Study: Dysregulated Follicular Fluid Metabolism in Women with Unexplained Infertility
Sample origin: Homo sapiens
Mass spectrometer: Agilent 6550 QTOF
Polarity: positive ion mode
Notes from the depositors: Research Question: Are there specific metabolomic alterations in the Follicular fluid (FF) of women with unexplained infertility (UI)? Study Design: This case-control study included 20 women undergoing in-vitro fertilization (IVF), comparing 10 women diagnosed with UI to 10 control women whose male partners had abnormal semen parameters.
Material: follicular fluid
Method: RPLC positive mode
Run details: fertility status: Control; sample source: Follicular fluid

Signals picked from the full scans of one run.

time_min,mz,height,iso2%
9.34,333.0646,6.6e3,-
9.34,335.0630,5.8e3,-
9.34,377.0903,5.2e3,-
9.34,329.2428,5.1e3,-
9.34,776.5616,4.5e3,-
9.34,298.3424,3.8e3,-
9.34,543.1825,3.7e3,-
9.34,598.4447,3.7e3,-
9.34,541.3219,3.5e3,-
9.34,541.2604,3.0e3,-
9.34,676.4826,2.8e3,-
9.34,820.5884,2.7e3,-
9.40,309.2853,1.9e4,-
9.40,815.5024,1.4e4,-
9.40,437.1611,1.3e4,95
9.40,534.3479,1.1e4,-
9.40,736.5104,1.1e4,-
9.40,526.2923,1.1e4,-
9.40,527.2880,9.4e3,-
9.40,587.3647,9.2e3,-
9.40,379.2800,8.6e3,-
9.40,339.2843,8.5e3,-
9.40,585.2864,6.5e3,-
9.40,560.3036,5.2e3,-
9.40,265.2486,5.1e3,-
9.40,379.0882,4.7e3,-
9.40,357.2938,4.6e3,-
9.40,395.2873,4.2e3,-
9.40,632.4271,4.0e3,-
9.40,165.0883,3.9e3,-
9.40,676.4521,3.9e3,-
9.40,541.1852,3.6e3,-
9.40,103.0528,3.1e3,-
9.40,291.0372,3.1e3,-
9.40,587.2851,3.1e3,-
9.40,441.3647,3.1e3,-
9.40,503.2310,3.0e3,-
9.40,448.2189,2.9e3,-
9.44,532.3320,2.0e4,-
9.44,571.3111,1.7e4,-
